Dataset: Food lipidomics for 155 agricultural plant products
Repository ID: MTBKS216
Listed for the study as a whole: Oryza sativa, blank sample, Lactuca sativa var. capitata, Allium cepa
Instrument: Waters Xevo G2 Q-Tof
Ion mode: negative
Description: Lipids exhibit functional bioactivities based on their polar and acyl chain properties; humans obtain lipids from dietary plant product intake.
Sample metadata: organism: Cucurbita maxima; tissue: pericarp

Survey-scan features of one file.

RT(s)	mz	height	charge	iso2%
381	873.6960	2.1e2	-	-
381	123.0600	1.9e2	-	-
382	697.4818	5.4e2	-	-
382	599.5101	2.2e2	-	-
382	134.0349	2.1e2	-	-
382	1103.7377	5.3e2	-	-
382	756.6751	3.0e2	-	-
382	320.7131	2.6e2	-	-
382	693.4441	6.8e2	-	-
382	1003.7450	2.7e2	-	-
383	1104.7347	3.8e2	-	-
383	1441.9077	6.1e2	-	-
383	694.4432	4.4e2	-	-
383	1105.7583	3.6e2	-	-
383	322.7116	3.0e2	-	-
383	1069.7653	4.1e2	-	-
383	219.8486	3.7e2	-	-
384	695.4622	4.3e2	-	-
384	1090.7507	3.8e2	-	-
384	1125.7235	2.9e2	-	-
384	756.6525	2.8e2	-	-
384	728.6323	6.4e2	-	-
384	1073.7654	5.2e2	-	-
384	827.6231	4.5e2	-	-
384	755.6526	3.5e2	-	-
384	1068.7717	3.1e2	-	-
384	1442.9296	6.6e2	-	-
384	739.6763	6.5e2	-	-
385	884.6511	2.8e2	-	-
385	1074.7506	2.4e2	-	-
385	768.4174	2.2e2	-	-
385	874.6173	2.9e2	-	-
386	160.8386	3.0e2	-	-
386	695.4537	4.3e2	-	-
386	199.8042	6.3e2	-	-
386	320.7194	4.1e2	-	-
386	696.4712	3.1e2	-	-
386	123.0558	2.4e2	-	-
386	697.4722	5.1e2	-	-
387	767.4312	3.6e2	-	-
387	255.8259	2.8e2	-	-
387	106.0397	2.8e2	-	-
387	142.8801	2.5e2	-	-
387	187.9423	1.9e2	-	-
387	694.4541	4.8e2	-	-
387	160.8422	2.9e2	-	-
387	840.6527	2.7e2	-	-
387	1129.7506	2.0e2	-	-
387	631.5115	4.5e2	-	-
387	766.6207	4.0e2	-	-
387	692.4471	3.5e2	-	-
387	754.4374	1.8e2	-	-
387	791.4163	4.3e2	-	-
387	322.7172	3.3e2	-	-
387	738.6557	2.5e2	-	-
388	1033.7982	5.8e2	1	-
388	769.4254	2.4e2	-	-
388	122.0337	4.0e2	-	-
388	866.6646	2.1e2	-	-
388	870.6240	2.4e2	-	-
388	137.0101	2.3e2	-	-
388	698.4912	2.3e2	-	-
389	829.6818	6.3e2	-	-
389	1441.9216	6.0e2	-	-
389	324.7080	3.2e2	-	-
389	320.7221	2.7e2	-	-
389	195.8136	7.3e2	-	-
389	144.8801	6.2e2	-	-
389	952.6420	3.8e2	-	-
389	174.9588	2.7e2	-	-
389	939.5406	2.0e2	-	-
389	883.6595	3.4e2	-	-
389	187.9386	1.9e2	-	-
390	672.4729	6.2e2	1	-
390	697.4784	4.4e2	-	-
390	286.7565	3.6e2	-	-
390	322.7151	2.7e2	-	-
390	951.5092	2.5e2	-	-
390	1033.7787	7.4e2	-	-
390	828.6350	4.6e2	-	-
390	789.4000	3.6e2	-	-
390	884.6251	2.5e2	-	-
390	845.7092	2.2e2	-	-
391	764.6244	5.0e2	-	-
391	846.7111	3.2e2	-	-
392	673.5374	4.9e2	-	-
392	765.3555	4.4e2	-	-
392	938.5401	3.5e2	-	-
392	696.4562	2.1e2	-	-
392	828.6560	2.0e2	-	-
392	657.5225	6.1e2	-	-
392	673.4837	2.8e2	-	-
392	136.0488	2.4e2	-	-
392	182.8362	2.2e2	-	-
393	767.3585	6.8e2	-	-
393	1178.0284	3.8e2	-	-
393	148.0509	2.7e2	-	-
394	1176.0157	5.3e2	-	-
394	107.0243	2.0e2	-	-
394	740.6831	5.5e2	-	-
395	144.8850	3.5e2	-	-
395	686.4819	4.8e2	1	-
396	768.4227	3.6e2	-	-
396	672.4775	4.3e2	-	-
396	939.5576	3.0e2	-	-
396	878.6710	2.4e2	-	-
397	226.9020	2.6e2	-	-
398	216.9069	6.8e2	-	-
398	877.6679	5.9e2	-	-
398	1441.9248	3.7e2	-	-
398	142.8840	3.4e2	-	-
398	201.7990	2.6e2	-	-
398	221.8394	2.5e2	-	-
398	148.0561	2.5e2	-	-
398	134.0363	2.4e2	-	-
398	142.8806	2.6e2	-	-
398	322.7216	2.3e2	-	-
399	673.4691	4.5e2	-	-
399	953.5120	1.9e2	-	-
399	485.2863	3.7e2	-	-
399	144.8781	5.2e2	-	-
399	769.4331	2.3e2	-	-
399	122.0375	2.0e2	-	-
399	913.7169	6.8e2	-	-
399	694.4586	4.5e2	-	-
399	1445.9329	3.6e2	-	-
400	199.8024	4.0e2	-	-
400	767.4089	3.8e2	-	-
400	127.0529	2.0e2	-	-
400	697.4848	5.3e2	-	-
400	106.0398	3.8e2	-	-
400	1105.7484	3.4e2	-	-
400	139.0055	2.6e2	-	-
400	107.0220	3.5e2	-	-
400	877.6697	3.2e2	-	-
401	732.4494	2.9e2	-	-
401	1441.9400	2.2e2	-	-
401	937.5395	3.1e2	1	-
401	789.4026	3.3e2	-	-
401	842.6742	2.8e2	-	-
401	839.6246	2.0e2	-	-
401	320.7159	3.7e2	-	-
401	673.4958	2.8e2	-	-
402	769.4466	2.3e2	-	-
402	1105.7540	2.0e2	-	-
403	848.6057	3.2e2	1	-
403	160.8434	4.8e2	-	-
403	1009.7748	3.1e2	-	-
403	148.0546	2.7e2	-	-
403	162.8404	2.7e2	-	-
403	791.4225	4.6e2	-	-
404	1033.7878	5.7e2	-	-
404	124.0525	2.3e2	-	-
404	913.6911	3.5e2	-	-
404	672.4641	4.7e2	-	-
404	123.0557	3.5e2	-	-
404	698.5012	2.5e2	-	-
404	195.8117	6.8e2	-	-
405	692.4486	4.8e2	-	-
405	587.5163	4.8e2	-	-
405	789.4123	4.4e2	-	-
405	672.4766	3.9e2	-	-
405	110.0384	1.9e2	-	-
405	139.0488	1.8e2	-	-
405	127.0503	3.7e2	-	-
405	699.4969	2.6e2	-	-
405	737.4248	2.2e2	-	-
405	174.9586	4.9e2	-	-
405	1034.7997	4.8e2	-	-
405	134.0370	4.7e2	-	-
405	136.0507	2.4e2	-	-
406	868.6881	3.9e2	-	-
406	1446.9547	3.8e2	-	-
406	1444.9437	6.8e2	-	-
406	767.4200	5.0e2	-	-
406	869.6722	2.6e2	-	-
407	199.8061	4.2e2	-	-
407	142.8836	4.2e2	-	-
407	160.8416	3.2e2	-	-
407	216.9081	2.8e2	-	-
407	727.4182	2.6e2	-	-
407	324.7142	2.5e2	-	-
407	123.0586	2.5e2	-	-
407	603.5369	2.4e2	-	-
407	672.4579	5.2e2	-	-
407	1441.9053	2.2e2	-	-
408	789.3992	4.4e2	-	-
408	858.6977	4.3e2	-	-
408	754.4350	2.2e2	-	-
408	857.6833	6.4e2	-	-
408	697.4851	6.0e2	-	-
408	1035.8021	3.4e2	-	-
409	127.0509	3.5e2	-	-
409	122.0357	2.8e2	-	-
409	559.4467	5.6e2	1	-
409	697.4776	3.8e2	-	-
409	1467.9508	2.4e2	-	-
409	144.8821	5.1e2	-	-
409	756.4306	2.9e2	-	-
409	1059.8015	2.9e2	-	-
409	226.9040	2.6e2	-	-
410	937.5403	4.0e2	-	-
410	106.0399	3.8e2	-	-
410	732.4444	2.9e2	-	-
410	699.4961	2.7e2	-	-
410	322.7150	2.8e2	-	-
410	377.2819	2.7e2	-	-
410	1468.9370	2.4e2	-	-
410	830.5948	2.0e2	-	-
410	110.0415	5.3e2	-	-
410	1441.9090	4.3e2	-	-
410	1420.9051	2.3e2	-	-
411	481.4781	4.7e2	-	-
411	1444.9224	4.4e2	-	-
411	123.0551	2.9e2	-	-
411	221.8419	2.6e2	-	-
411	142.8802	3.4e2	-	-
411	789.4044	3.0e2	-	-
412	142.8842	4.8e2	-	-
412	696.4639	3.0e2	-	-
412	199.8056	5.3e2	-	-
412	767.4259	3.5e2	-	-
412	485.2840	3.0e2	-	-
412	221.8457	2.3e2	-	-
412	737.4437	2.2e2	-	-
412	124.0523	2.6e2	-	-
412	695.4658	5.4e2	-	-
412	219.8465	4.3e2	-	-
412	1420.9494	2.7e2	-	-
412	162.8356	2.5e2	-	-
413	694.4564	5.2e2	-	-
413	697.4859	3.9e2	1	-
413	1419.9473	2.9e2	-	-
413	107.0247	2.9e2	-	-
413	791.4301	2.1e2	-	-
413	1442.9236	2.0e2	-	-
413	136.0479	1.9e2	-	-
414	864.6262	6.1e2	-	-
414	587.5134	2.8e2	-	-
414	938.5337	2.5e2	-	-
414	1419.9086	2.4e2	-	-
414	588.5160	3.4e2	-	-
414	320.7204	3.2e2	-	-
414	856.6906	3.1e2	-	-
414	1061.8136	2.1e2	-	-
414	672.4690	4.4e2	-	-
414	127.0514	2.6e2	-	-
414	1441.9138	1.8e2	-	-
415	1447.9913	4.6e2	-	-
415	1467.9329	2.7e2	-	-
415	587.5056	2.6e2	-	-
415	697.4810	4.8e2	-	-
415	657.5445	2.0e2	-	-
416	1059.8163	2.4e2	1	-
416	137.0341	3.2e2	-	-
416	320.7158	3.2e2	-	-
416	221.8449	2.8e2	-	-
416	324.7179	2.4e2	-	-
416	133.0394	5.0e2	-	-
416	1443.9720	3.0e2	-	-
416	587.5006	2.1e2	-	-
417	694.4540	7.0e2	-	-
417	696.4834	3.5e2	-	-
417	938.5391	2.9e2	-	-
417	1448.9660	2.6e2	-	-
417	734.4528	2.5e2	-	-
417	913.7096	2.4e2	-	-
417	1443.9371	3.0e2	-	-
417	673.4719	5.1e2	-	-
417	767.4186	3.5e2	-	-
418	937.5375	7.3e2	-	-
418	754.4472	3.4e2	-	-
418	169.8733	2.0e2	-	-
418	199.8032	4.9e2	-	-
418	257.8203	2.1e2	-	-
418	137.0229	1.8e2	-	-
418	137.0104	3.5e2	-	-
418	123.0622	3.2e2	-	-
418	139.0071	2.3e2	-	-
419	672.4784	5.9e2	1	-
419	1446.9416	5.2e2	-	-
419	142.8845	3.3e2	-	-
419	219.8510	2.1e2	-	-
419	939.5430	2.0e2	-	-
419	611.4977	2.9e2	-	-
419	106.0399	2.6e2	-	-
419	1445.9569	6.9e2	-	-
420	767.4298	2.9e2	-	-
420	320.7197	5.2e2	-	-
420	938.5364	4.2e2	-	-
420	937.5212	3.0e2	-	-
420	653.5103	3.0e2	-	-
421	789.4120	3.5e2	-	-
421	696.4860	3.3e2	-	-
421	587.5121	2.1e2	-	-
422	651.5174	4.7e2	-	-
422	673.4756	3.9e2	-	-
422	870.6996	2.9e2	-	-
422	767.4180	4.0e2	-	-
422	1037.8121	2.7e2	-	-
422	727.4121	1.8e2	-	-
423	737.4390	2.3e2	-	-
424	142.8812	3.8e2	-	-
424	672.4620	5.7e2	-	-
424	915.7316	4.5e2	-	-
424	767.4264	3.2e2	-	-
424	162.8401	2.4e2	-	-
425	938.5313	6.8e2	-	-
425	694.4546	5.9e2	-	-
425	322.7167	5.4e2	-	-
425	1035.8240	3.5e2	-	-
425	811.3792	2.0e2	-	-
426	150.0701	2.1e2	-	-
426	1421.9314	1.9e2	-	-
426	916.7436	2.2e2	-	-
426	1448.9925	4.1e2	-	-
426	681.5610	3.7e2	-	-
426	787.6055	6.6e2	-	-
426	617.5505	3.9e2	-	-
426	789.4100	3.7e2	-	-
426	107.0213	2.4e2	-	-
427	857.6263	3.3e2	1	-
427	318.7193	3.2e2	-	-
427	698.4821	2.8e2	-	-
427	137.0377	2.4e2	-	-
427	123.0550	2.0e2	-	-
427	695.4690	6.9e2	-	-
427	937.5492	5.0e2	1	26
427	1445.9565	4.1e2	-	-
427	144.8845	3.2e2	-	-
427	257.8232	2.6e2	-	-
427	907.6818	2.0e2	-	-
427	797.6379	5.9e2	-	-
427	692.4433	5.2e2	-	-
427	788.6206	4.0e2	-	-
427	106.0395	3.0e2	-	-
427	828.5787	2.1e2	-	-
427	731.4367	1.9e2	-	-
428	1447.9686	6.9e2	-	-
428	199.8077	4.6e2	-	-
428	134.0389	2.0e2	-	-
428	697.4806	4.8e2	-	-
428	939.5315	1.9e2	-	-
428	1448.9757	5.4e2	1	-
428	1446.9535	4.0e2	-	-
428	162.8393	1.9e2	-	-
429	694.4600	4.9e2	-	-
429	695.4610	6.9e2	-	-
429	219.8456	3.3e2	-	-
429	137.0113	2.3e2	-	-
429	673.4892	2.0e2	-	-
429	160.8434	3.4e2	-	-
429	788.6085	3.1e2	-	-
430	767.4354	2.2e2	-	-
431	791.4207	4.1e2	-	-
431	1446.9746	3.8e2	-	-
431	187.9466	2.1e2	-	-
431	769.4198	3.1e2	-	-
431	818.5962	2.5e2	-	-
431	123.0563	3.1e2	-	-
431	124.0518	2.2e2	-	-
432	144.8812	5.7e2	-	-
432	137.0292	1.9e2	-	-
432	695.4671	5.7e2	-	-
433	324.7184	2.1e2	-	-
433	199.8044	5.4e2	-	-
433	791.4268	3.6e2	-	-
433	697.4774	6.3e2	-	-
433	953.5198	2.5e2	-	-
433	257.8245	2.3e2	-	-
433	754.4385	2.2e2	-	-
433	938.5537	3.6e2	-	-
433	174.9585	2.4e2	-	-
434	1446.9356	2.5e2	-	-
434	768.4244	2.1e2	-	-
434	615.5422	2.7e2	-	-
434	1443.9508	2.2e2	-	-
434	732.4461	2.0e2	-	-
435	937.5399	4.6e2	1	-
435	322.7210	3.9e2	-	-
435	182.8394	3.0e2	-	-
435	840.5710	2.5e2	-	-
435	160.8434	2.0e2	-	-
435	1448.9775	2.6e2	-	-
435	672.4753	3.7e2	-	-
435	142.8820	3.3e2	-	-
435	136.0518	2.5e2	-	-
436	125.0349	2.9e2	-	-
436	106.0410	2.1e2	-	-
436	587.5126	2.4e2	-	-
436	1448.9516	2.2e2	-	-
436	187.9448	2.2e2	-	-
436	698.4912	1.8e2	-	-
437	127.0517	5.0e2	-	-
437	121.0311	3.9e2	-	-
437	221.8430	2.2e2	-	-
437	695.4729	7.2e2	-	-
437	134.0367	2.6e2	-	-
437	697.4868	4.3e2	-	-
437	199.8052	4.1e2	-	-
